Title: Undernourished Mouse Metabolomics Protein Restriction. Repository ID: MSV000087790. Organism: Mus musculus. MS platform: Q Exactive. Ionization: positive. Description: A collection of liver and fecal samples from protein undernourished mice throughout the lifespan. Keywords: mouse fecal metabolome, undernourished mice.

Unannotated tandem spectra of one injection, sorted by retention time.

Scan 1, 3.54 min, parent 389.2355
70.066|144, 82.067|242, 84.082|999, 98.098|177, 114.093|93, 128.073|418, 130.089|345, 142.089|154, 203.106|315, 389.235|595

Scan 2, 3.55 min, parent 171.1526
55.055|234, 72.046|761, 83.087|314, 89.073|901, 89.942|268, 111.083|149, 130.969|301, 148.980|471, 153.094|169, 171.152|999

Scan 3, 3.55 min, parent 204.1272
79.055|31, 81.071|260, 99.082|31, 109.067|999, 111.046|92, 123.083|350, 127.077|46, 141.094|113, 169.089|736, 187.100|93

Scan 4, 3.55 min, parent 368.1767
105.072|94, 107.051|115, 133.067|999, 149.062|88, 161.062|63, 177.058|227, 195.069|130, 255.107|92, 279.106|218, 297.117|181

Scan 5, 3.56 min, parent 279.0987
57.071|26, 72.082|27, 121.030|19, 149.026|726, 149.077|40, 173.055|27, 201.050|283, 205.089|26, 219.061|374, 279.098|999

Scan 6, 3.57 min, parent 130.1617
57.071|111, 71.931|48, 74.025|157, 74.098|130, 84.046|40, 84.082|57, 87.006|166, 88.114|512, 89.942|57, 130.161|999

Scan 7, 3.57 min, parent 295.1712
84.082|21, 86.098|43, 91.056|191, 119.051|139, 120.083|39, 121.067|33, 136.078|999, 166.089|24, 295.170|97

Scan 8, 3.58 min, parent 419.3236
57.071|618, 71.087|999, 72.082|133, 85.103|603, 86.098|146, 127.089|137, 149.026|836, 258.165|71, 345.784|68, 395.039|78

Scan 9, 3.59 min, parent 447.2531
60.046|123, 72.082|999, 84.046|129, 86.098|420, 102.057|198, 132.104|188, 173.132|91, 201.127|471, 219.137|401, 229.122|358

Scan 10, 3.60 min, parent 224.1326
58.066|137, 60.082|71, 79.056|186, 91.056|190, 93.072|690, 95.051|60, 119.051|105, 121.067|220, 165.058|396, 224.132|999

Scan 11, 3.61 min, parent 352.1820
105.072|95, 107.051|161, 133.067|999, 149.063|123, 161.062|198, 187.079|110, 251.111|126, 263.111|174, 269.123|130, 281.122|147

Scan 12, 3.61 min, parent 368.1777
105.072|115, 107.051|107, 133.067|999, 149.062|78, 177.058|236, 195.069|140, 253.090|73, 255.106|121, 279.106|207, 297.117|172

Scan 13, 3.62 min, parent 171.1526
55.055|262, 72.046|981, 83.087|283, 89.072|867, 89.942|274, 111.046|168, 130.968|264, 148.980|479, 153.094|137, 171.152|999

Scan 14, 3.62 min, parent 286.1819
70.066|332, 86.098|567, 116.073|999, 143.120|306, 171.116|68, 245.191|49

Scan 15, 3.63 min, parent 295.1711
86.098|46, 91.056|162, 119.051|134, 132.104|21, 136.078|999, 295.170|91

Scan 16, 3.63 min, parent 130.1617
57.071|104, 71.930|52, 74.025|95, 74.098|117, 84.046|35, 84.082|50, 87.005|59, 88.114|350, 89.942|66, 130.161|999

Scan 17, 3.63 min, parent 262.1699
67.056|105, 81.071|120, 88.041|193, 121.103|121, 138.130|105, 166.126|178, 182.157|181, 184.137|999, 226.147|262, 262.169|908

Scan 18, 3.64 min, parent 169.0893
70.066|61, 79.056|135, 81.071|647, 95.087|115, 109.067|999, 111.046|203, 123.083|601, 141.057|100, 141.142|92, 151.078|67

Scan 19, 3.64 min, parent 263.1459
56.051|628, 61.012|328, 104.055|999, 116.073|263, 120.083|320, 185.139|94, 191.110|177, 209.121|144, 215.144|84, 263.146|205

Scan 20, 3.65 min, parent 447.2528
60.046|174, 72.082|999, 84.046|120, 86.098|346, 102.057|198, 132.104|131, 173.132|99, 201.127|376, 219.138|430, 229.122|376

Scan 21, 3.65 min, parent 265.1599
55.055|95, 72.082|999, 120.083|104, 166.089|101, 265.160|54

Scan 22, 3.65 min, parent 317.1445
72.082|203, 81.071|108, 85.041|999, 102.093|356, 123.046|547, 133.067|193, 149.063|173, 161.063|101, 175.078|388, 299.133|296

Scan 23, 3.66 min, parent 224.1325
58.066|143, 60.082|95, 79.056|233, 91.056|195, 93.072|618, 95.051|52, 119.051|89, 121.067|197, 165.057|366, 224.132|999

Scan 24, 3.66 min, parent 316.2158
62.061|56, 72.082|320, 81.071|134, 84.082|108, 86.098|97, 102.093|999, 123.119|194, 171.152|98, 199.148|52, 316.217|400

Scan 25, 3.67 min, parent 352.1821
105.072|98, 107.051|116, 133.067|999, 149.062|93, 161.063|165, 187.079|95, 251.111|121, 263.111|179, 269.122|134, 281.122|147

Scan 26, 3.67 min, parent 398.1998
55.055|87, 83.062|76, 86.098|57, 95.062|80, 97.103|61, 110.073|280, 316.170|130, 334.182|111, 352.191|450, 398.198|999

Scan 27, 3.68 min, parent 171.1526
55.055|259, 72.046|944, 83.087|307, 89.073|870, 89.941|278, 107.952|116, 111.046|252, 130.969|245, 148.980|458, 171.152|999

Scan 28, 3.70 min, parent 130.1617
57.071|125, 71.931|41, 74.025|120, 74.098|114, 78.000|63, 84.082|42, 87.006|229, 88.114|381, 89.941|59, 130.161|999

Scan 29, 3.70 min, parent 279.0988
57.071|22, 95.062|474, 107.051|35, 121.031|29, 149.026|667, 173.041|91, 173.054|33, 201.050|261, 219.061|432, 279.098|999

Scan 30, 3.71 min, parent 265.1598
55.055|99, 72.082|999, 120.083|112, 166.089|110, 265.159|50

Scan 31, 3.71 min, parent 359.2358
72.082|815, 83.062|601, 84.046|483, 86.098|999, 132.104|857, 138.094|260, 182.132|635, 183.116|629, 200.143|281, 341.224|500

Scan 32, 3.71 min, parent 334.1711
70.066|208, 86.098|342, 107.051|113, 133.067|999, 161.062|171, 185.133|109, 187.078|141, 251.111|124, 263.112|286, 281.122|168

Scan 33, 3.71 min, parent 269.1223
105.072|130, 107.051|210, 129.072|51, 131.051|57, 133.067|999, 147.083|85, 149.062|325, 175.078|110, 251.111|77, 269.121|76

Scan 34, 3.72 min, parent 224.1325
58.066|150, 60.082|95, 79.056|250, 91.056|199, 93.072|707, 95.051|50, 119.051|77, 121.067|247, 165.058|442, 224.132|999

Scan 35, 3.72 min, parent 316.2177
58.066|37, 62.061|63, 81.071|83, 84.082|116, 86.098|101, 93.072|36, 102.093|999, 123.119|197, 203.132|34, 316.217|495

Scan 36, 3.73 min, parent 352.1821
105.072|98, 107.051|117, 133.067|999, 149.062|82, 161.063|193, 187.079|107, 251.111|104, 263.111|180, 269.122|137, 281.122|136

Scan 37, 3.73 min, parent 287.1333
55.019|57, 91.056|57, 95.051|69, 105.072|101, 107.051|239, 121.067|74, 133.067|999, 147.083|63, 149.062|332, 175.078|161

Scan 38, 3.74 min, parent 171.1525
55.055|260, 72.046|999, 83.087|282, 89.072|947, 89.941|220, 107.952|101, 111.046|98, 130.969|198, 148.980|364, 171.152|906

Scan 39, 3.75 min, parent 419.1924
57.071|321, 71.087|816, 84.082|433, 85.103|410, 134.099|93, 149.026|653, 258.190|147, 276.201|490, 321.223|225, 339.234|999

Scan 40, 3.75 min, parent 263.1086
70.066|256, 116.073|674, 120.083|999, 130.067|314, 157.079|809, 158.063|296, 175.090|384, 203.086|177, 245.098|166, 263.111|517

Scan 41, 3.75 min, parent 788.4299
70.066|999, 84.046|179, 86.098|319, 112.089|568, 115.089|117, 140.085|118, 157.111|113, 197.132|141, 241.133|669, 788.427|703

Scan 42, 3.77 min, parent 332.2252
56.051|78, 72.082|463, 74.061|257, 84.046|76, 86.098|142, 101.073|220, 128.109|164, 129.105|90, 173.132|999, 201.127|461

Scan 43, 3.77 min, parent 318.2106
60.046|202, 72.082|610, 86.025|48, 86.098|160, 87.057|159, 114.093|178, 132.031|66, 159.116|999, 173.132|45, 187.111|433

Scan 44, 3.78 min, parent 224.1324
58.066|144, 60.082|92, 79.056|248, 91.056|194, 93.072|678, 105.047|37, 119.051|75, 121.067|205, 165.058|402, 224.132|999

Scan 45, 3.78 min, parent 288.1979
55.055|35, 72.082|959, 86.098|321, 98.062|40, 107.051|37, 129.104|999, 132.104|199, 143.120|80, 157.100|367, 252.163|25

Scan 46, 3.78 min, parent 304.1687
55.055|150, 72.082|999, 113.062|64, 132.083|66, 144.083|68, 146.063|284, 159.094|140, 188.074|641, 205.101|557, 304.171|240

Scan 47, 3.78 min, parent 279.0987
57.071|45, 121.030|24, 149.026|747, 173.054|61, 201.050|310, 204.047|24, 205.091|27, 219.061|360, 229.796|20, 279.098|999

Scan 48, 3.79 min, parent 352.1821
105.072|95, 107.051|148, 133.067|999, 149.062|92, 161.063|183, 187.079|87, 251.111|122, 263.111|181, 269.122|125, 281.122|149

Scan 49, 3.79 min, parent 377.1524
57.035|92, 61.030|58, 69.035|134, 81.035|46, 99.046|50, 172.090|243, 198.070|53, 216.080|151, 243.092|717, 377.152|999

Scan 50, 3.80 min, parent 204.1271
81.071|268, 95.087|32, 99.082|44, 109.067|999, 111.046|98, 123.083|281, 127.077|57, 141.094|119, 169.089|770, 187.100|72

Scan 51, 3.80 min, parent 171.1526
55.056|180, 72.046|919, 83.087|265, 89.073|753, 89.942|253, 107.952|132, 111.046|124, 130.969|213, 148.980|367, 171.152|999

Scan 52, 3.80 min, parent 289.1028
72.082|161, 86.098|38, 129.105|161, 130.108|23, 132.104|28, 157.100|53, 243.095|27, 271.090|23, 272.075|18, 289.102|999

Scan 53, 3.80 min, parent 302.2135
55.055|33, 72.082|999, 86.098|198, 132.104|69, 143.120|567, 157.136|47, 171.116|427, 185.132|32, 231.174|22

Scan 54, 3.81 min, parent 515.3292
70.066|57, 72.082|999, 86.098|79, 171.152|49, 183.117|54, 199.148|60, 228.138|132, 299.211|61, 327.209|171, 426.279|88

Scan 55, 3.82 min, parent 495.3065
70.066|106, 72.082|124, 84.082|338, 86.098|89, 98.098|103, 100.078|251, 112.114|337, 155.121|220, 225.095|232, 495.306|999

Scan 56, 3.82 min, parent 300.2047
81.071|530, 84.082|263, 95.087|359, 102.093|999, 123.119|449, 137.135|235, 193.142|481, 216.127|249, 265.115|819, 300.204|571

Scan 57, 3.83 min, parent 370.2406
81.071|28, 83.062|90, 93.046|64, 95.062|119, 95.087|25, 110.073|999, 112.089|43, 156.079|188, 324.234|153, 370.240|874

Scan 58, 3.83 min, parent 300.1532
81.071|678, 84.082|230, 95.087|390, 99.046|229, 102.093|999, 123.119|376, 137.135|361, 193.142|617, 202.111|229, 265.115|962

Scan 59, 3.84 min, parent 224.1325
58.066|136, 60.082|75, 79.056|203, 91.056|176, 93.072|681, 121.067|210, 122.062|79, 164.074|87, 165.058|423, 224.132|999

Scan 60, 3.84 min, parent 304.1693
55.055|189, 72.082|999, 113.062|144, 138.997|97, 146.063|194, 159.095|111, 169.089|86, 188.074|695, 205.102|454, 304.170|257

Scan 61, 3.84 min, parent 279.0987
57.071|37, 58.066|25, 81.071|26, 124.089|39, 149.026|769, 173.055|51, 201.050|276, 204.047|28, 219.061|429, 279.098|999

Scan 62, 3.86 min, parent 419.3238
57.071|477, 70.066|56, 71.087|966, 72.082|169, 85.103|475, 86.098|54, 149.026|999, 345.107|59

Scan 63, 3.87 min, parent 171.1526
55.056|192, 72.046|985, 83.087|258, 89.072|999, 89.942|202, 107.952|104, 111.083|104, 130.969|196, 148.980|371, 171.152|982

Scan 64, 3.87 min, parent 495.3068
70.066|139, 84.082|250, 100.077|169, 110.073|131, 112.114|187, 136.079|98, 155.120|175, 225.095|149, 271.100|98, 495.305|999

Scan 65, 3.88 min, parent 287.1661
55.055|54, 61.041|97, 81.071|63, 85.041|999, 93.072|56, 97.030|79, 99.057|61, 251.144|123, 269.154|77, 287.165|833

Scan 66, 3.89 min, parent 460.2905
60.046|63, 72.083|77, 84.047|134, 86.099|999, 87.058|113, 130.053|272, 147.081|446, 173.133|489, 201.129|207, 260.167|348

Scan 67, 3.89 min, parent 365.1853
72.046|142, 78.039|137, 102.040|105, 116.074|186, 149.079|266, 158.086|361, 235.118|999, 311.208|108, 329.221|108, 347.173|316

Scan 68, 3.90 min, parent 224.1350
58.067|139, 60.083|75, 79.057|244, 91.057|208, 93.073|742, 113.967|44, 119.053|82, 121.069|209, 165.060|374, 224.135|999

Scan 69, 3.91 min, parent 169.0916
69.036|223, 79.057|113, 81.072|404, 99.083|104, 109.068|999, 111.047|608, 123.084|683, 127.079|399, 151.080|138, 169.091|336

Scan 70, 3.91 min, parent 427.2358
120.084|56, 123.048|103, 136.080|47, 138.095|130, 154.091|49, 168.107|49, 180.107|999, 274.152|60, 290.147|92, 305.195|67

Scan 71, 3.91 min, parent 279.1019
58.067|68, 86.099|41, 108.048|48, 120.084|583, 149.028|714, 173.057|52, 201.052|282, 204.051|65, 219.063|402, 279.101|999

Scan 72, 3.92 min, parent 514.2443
70.067|121, 107.053|169, 155.075|133, 161.065|143, 167.076|999, 175.081|112, 339.133|111, 357.144|105, 375.155|540, 419.182|186

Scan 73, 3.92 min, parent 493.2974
91.057|127, 98.099|140, 100.079|113, 112.115|157, 119.053|314, 120.061|283, 155.123|267, 251.077|173, 265.094|325, 493.296|999

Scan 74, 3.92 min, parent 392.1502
70.067|85, 161.065|866, 161.101|240, 189.060|104, 189.097|580, 207.108|821, 217.093|134, 235.104|999, 249.065|107, 329.116|88

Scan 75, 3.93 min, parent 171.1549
55.056|216, 72.047|900, 83.088|317, 89.074|728, 89.943|149, 111.048|84, 111.084|80, 130.971|159, 148.982|273, 171.154|999

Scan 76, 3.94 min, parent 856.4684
70.067|999, 72.083|247, 86.099|214, 102.058|101, 127.091|276, 155.086|613, 256.137|87, 284.133|462, 397.220|130, 643.349|334

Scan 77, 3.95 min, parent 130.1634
57.072|94, 74.026|139, 74.099|115, 78.001|62, 84.083|50, 87.007|257, 88.115|521, 89.943|34, 107.954|44, 130.163|999

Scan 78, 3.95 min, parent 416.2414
81.072|385, 84.083|260, 99.047|327, 102.095|306, 115.043|252, 123.121|364, 159.070|377, 202.114|462, 216.130|943, 416.241|999

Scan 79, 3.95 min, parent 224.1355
58.067|127, 60.083|90, 79.057|216, 91.057|179, 93.073|682, 95.052|49, 119.053|81, 121.068|224, 165.060|355, 224.135|999

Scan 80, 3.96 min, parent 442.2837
70.067|71, 72.083|640, 84.083|88, 102.095|97, 107.052|571, 149.064|100, 205.140|186, 206.124|817, 425.257|83, 442.283|999

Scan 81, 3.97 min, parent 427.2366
108.084|91, 120.085|40, 121.093|38, 123.048|134, 138.096|287, 162.097|43, 168.107|84, 180.108|999, 290.148|147, 305.196|68

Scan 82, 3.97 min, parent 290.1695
101.063|289, 109.068|531, 111.048|364, 127.079|347, 139.116|231, 169.091|999, 185.123|217, 227.135|385, 273.141|283, 290.169|243

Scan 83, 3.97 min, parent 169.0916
69.036|137, 79.057|123, 81.072|421, 99.083|73, 109.068|999, 111.047|500, 123.084|521, 127.080|269, 151.080|72, 169.091|244

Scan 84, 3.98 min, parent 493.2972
84.083|161, 91.057|153, 98.100|168, 100.079|143, 119.053|316, 120.061|341, 155.123|253, 251.078|195, 265.094|270, 493.297|999

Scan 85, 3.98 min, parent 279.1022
69.072|102, 86.099|999, 120.085|257, 149.028|383, 166.092|53, 173.057|31, 201.053|190, 204.050|35, 219.064|263, 279.102|669

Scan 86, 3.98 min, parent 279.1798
69.072|117, 86.099|999, 120.085|173, 149.028|360, 166.092|52, 173.057|36, 201.053|158, 204.049|31, 219.064|205, 279.178|63

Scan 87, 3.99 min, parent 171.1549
55.056|252, 72.047|999, 83.088|363, 89.074|838, 89.943|222, 97.068|112, 111.084|117, 130.971|184, 148.982|355, 171.154|931

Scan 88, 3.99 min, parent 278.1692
55.056|170, 57.035|226, 69.072|191, 81.073|165, 91.057|161, 97.068|999, 115.079|752, 123.084|212, 125.063|195, 243.130|314

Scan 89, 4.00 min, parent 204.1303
69.072|270, 81.072|341, 95.088|148, 109.068|956, 123.084|642, 136.066|999, 141.096|197, 169.091|707, 187.102|302, 204.131|172

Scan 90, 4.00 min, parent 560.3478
72.083|300, 84.047|76, 86.099|999, 126.059|63, 132.107|160, 151.044|81, 185.171|214, 213.167|197, 330.175|80, 342.213|117

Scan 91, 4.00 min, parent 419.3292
57.072|503, 58.067|86, 71.088|999, 84.083|127, 85.104|565, 91.057|103, 116.074|125, 136.080|192, 149.028|748, 304.127|78

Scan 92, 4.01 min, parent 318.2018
69.072|159, 86.099|999, 87.021|65, 91.057|194, 92.861|62, 107.089|57, 146.064|209, 149.916|65, 188.077|380, 205.104|328

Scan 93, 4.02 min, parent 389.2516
60.046|91, 86.099|999, 87.058|87, 128.111|45, 164.076|28, 173.134|451, 182.086|32, 189.129|292, 201.129|233, 314.217|31

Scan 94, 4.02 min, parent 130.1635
57.072|84, 74.026|146, 74.099|118, 78.001|49, 84.083|35, 87.007|72, 88.115|465, 89.942|45, 107.954|36, 130.163|999

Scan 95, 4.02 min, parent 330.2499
55.056|48, 72.083|999, 86.099|62, 171.155|377, 185.171|27, 199.150|231, 231.178|32

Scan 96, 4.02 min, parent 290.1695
101.063|288, 109.068|478, 111.047|264, 123.084|191, 127.079|356, 167.112|230, 169.091|999, 185.123|209, 227.135|413, 273.142|299

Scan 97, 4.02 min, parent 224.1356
58.067|136, 60.083|87, 79.057|210, 91.057|170, 93.073|655, 113.967|51, 119.053|77, 121.069|220, 165.060|388, 224.135|999

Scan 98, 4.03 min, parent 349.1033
107.052|167, 123.048|289, 135.048|182, 136.056|82, 137.028|999, 149.065|141, 151.044|149, 153.060|112, 164.052|91, 181.056|91

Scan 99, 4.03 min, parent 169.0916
69.036|187, 79.057|156, 81.072|470, 99.084|91, 109.068|999, 111.048|659, 123.084|659, 127.079|348, 151.080|128, 169.091|308

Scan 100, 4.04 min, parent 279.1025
69.072|117, 86.099|999, 97.068|62, 120.085|51, 149.028|333, 166.091|47, 201.053|156, 204.050|34, 219.064|228, 279.102|599
